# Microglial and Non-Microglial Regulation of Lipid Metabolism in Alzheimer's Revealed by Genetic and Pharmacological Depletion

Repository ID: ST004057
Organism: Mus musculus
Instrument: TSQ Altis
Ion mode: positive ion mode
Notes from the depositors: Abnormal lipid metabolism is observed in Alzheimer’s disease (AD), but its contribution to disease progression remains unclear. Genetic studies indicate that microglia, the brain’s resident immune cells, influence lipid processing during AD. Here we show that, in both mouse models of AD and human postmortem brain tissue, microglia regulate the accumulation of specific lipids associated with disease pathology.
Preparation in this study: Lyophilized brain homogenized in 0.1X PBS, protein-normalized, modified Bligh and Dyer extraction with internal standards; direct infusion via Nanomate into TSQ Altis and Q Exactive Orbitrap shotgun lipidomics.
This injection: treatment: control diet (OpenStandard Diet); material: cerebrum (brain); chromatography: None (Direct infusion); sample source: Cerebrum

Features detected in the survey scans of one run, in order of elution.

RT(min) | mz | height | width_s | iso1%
9.07 | 624.8 | 4.4e5 | 129 | -
9.07 | 630.5 | 4.1e5 | 128 | -
9.07 | 554.3 | 4.1e5 | 7 | -
9.07 | 607.4 | 4.0e5 | 5 | 45
9.07 | 505.3 | 4.0e5 | 7 | -
9.07 | 704.4 | 4.0e5 | 129 | -
9.07 | 744.5 | 3.9e5 | 5 | -
9.07 | 557.1 | 3.9e5 | 7 | -
9.07 | 362.2 | 3.8e5 | 8 | -
9.07 | 601.7 | 3.8e5 | 129 | -
9.07 | 609.3 | 3.8e5 | 7 | 53
9.07 | 543.3 | 3.7e5 | 7 | -
9.07 | 691.5 | 3.6e5 | 128 | -
9.07 | 885.7 | 3.5e5 | 7 | 85
9.07 | 896.6 | 3.4e5 | 5 | -
9.07 | 588.4 | 3.4e5 | 5 | -
9.07 | 892.6 | 3.3e5 | 128 | -
9.07 | 611.3 | 3.3e5 | 8 | -
9.07 | 511.2 | 3.3e5 | 7 | -
9.07 | 539.3 | 3.2e5 | 8 | -
9.07 | 718.1 | 3.2e5 | 129 | -
9.07 | 639.4 | 3.2e5 | 129 | -
9.09 | 680.4 | 1.9e7 | 5 | 39
9.09 | 363.2 | 3.8e6 | 7 | 38
9.09 | 365.2 | 2.8e6 | 5 | 20
9.09 | 525.1 | 2.4e6 | 5 | 42
9.09 | 694.5 | 2.2e6 | 128 | 46
9.09 | 355.1 | 2.1e6 | 7 | 26
9.09 | 397.2 | 1.8e6 | 7 | 33
9.09 | 679.4 | 1.7e6 | 5 | -
9.09 | 723.5 | 1.6e6 | 5 | 74
9.09 | 529.3 | 1.5e6 | 5 | -
9.09 | 369.2 | 1.4e6 | 5 | 25
9.09 | 413.2 | 1.4e6 | 5 | 29
9.09 | 373.0 | 1.4e6 | 5 | -
9.09 | 573.4 | 1.4e6 | 5 | -
9.09 | 589.4 | 1.3e6 | 7 | 38
9.09 | 385.2 | 1.3e6 | 7 | -
9.09 | 485.3 | 1.3e6 | 5 | 44
9.09 | 429.3 | 1.2e6 | 7 | -
9.09 | 378.2 | 1.2e6 | 7 | -
9.09 | 633.4 | 1.2e6 | 128 | 37
9.09 | 375.1 | 1.2e6 | 5 | -
9.09 | 441.3 | 1.2e6 | 5 | 42
9.09 | 696.5 | 1.1e6 | 128 | 50
9.09 | 569.4 | 1.1e6 | 5 | 53
9.09 | 692.5 | 1.1e6 | 7 | 67
9.09 | 481.3 | 1.0e6 | 5 | 42
9.09 | 517.3 | 9.5e5 | 5 | 44
9.09 | 661.5 | 9.5e5 | 5 | 43
9.09 | 473.3 | 9.2e5 | 5 | -
9.09 | 508.3 | 9.2e5 | 7 | -
9.09 | 530.4 | 8.9e5 | 5 | 51
9.09 | 384.1 | 8.8e5 | 7 | -
9.09 | 595.4 | 8.7e5 | 5 | -
9.09 | 673.3 | 8.7e5 | 5 | -
9.09 | 574.4 | 8.6e5 | 7 | -
9.09 | 657.5 | 8.6e5 | 5 | 52
9.09 | 516.2 | 8.5e5 | 5 | -
9.09 | 425.2 | 8.4e5 | 7 | -
9.09 | 422.3 | 8.2e5 | 7 | 46
9.09 | 701.6 | 8.2e5 | 128 | 41
9.09 | 722.5 | 8.1e5 | 5 | -
9.09 | 705.5 | 7.6e5 | 5 | 49
9.09 | 593.3 | 7.5e5 | 5 | -
9.09 | 527.2 | 7.4e5 | 7 | -
9.09 | 700.5 | 7.3e5 | 128 | -
9.09 | 479.3 | 7.3e5 | 5 | 43
9.09 | 566.4 | 7.3e5 | 5 | -
9.09 | 677.3 | 7.0e5 | 5 | 53
9.09 | 528.3 | 6.9e5 | 7 | -
9.09 | 379.2 | 6.8e5 | 5 | 40
9.09 | 409.2 | 6.7e5 | 5 | -
9.09 | 391.2 | 6.6e5 | 7 | -
9.09 | 386.2 | 6.5e5 | 7 | -
9.09 | 459.3 | 6.2e5 | 7 | -
9.09 | 419.2 | 6.2e5 | 7 | -
9.09 | 579.3 | 6.2e5 | 8 | -
9.09 | 376.2 | 6.2e5 | 7 | -
9.09 | 430.3 | 6.1e5 | 5 | -
9.09 | 444.3 | 6.1e5 | 5 | -
9.09 | 488.3 | 6.1e5 | 5 | -
9.09 | 710.8 | 6.1e5 | 5 | -
9.09 | 721.5 | 6.0e5 | 7 | -
9.09 | 487.3 | 5.9e5 | 5 | -
9.09 | 561.3 | 5.9e5 | 5 | -
9.09 | 445.2 | 5.9e5 | 5 | -
9.09 | 389.2 | 5.8e5 | 7 | -
9.09 | 605.4 | 5.8e5 | 5 | -
9.09 | 353.1 | 5.7e5 | 7 | -
9.09 | 624.4 | 5.7e5 | 7 | -
9.09 | 708.5 | 5.6e5 | 5 | -
9.09 | 562.3 | 5.6e5 | 5 | -
9.09 | 359.1 | 5.6e5 | 7 | -
9.09 | 405.2 | 5.3e5 | 5 | -
9.09 | 575.4 | 5.3e5 | 8 | 58
9.09 | 474.3 | 5.1e5 | 5 | -
9.09 | 730.5 | 5.1e5 | 5 | -
9.09 | 732.5 | 5.0e5 | 7 | -
9.09 | 489.3 | 5.0e5 | 5 | -
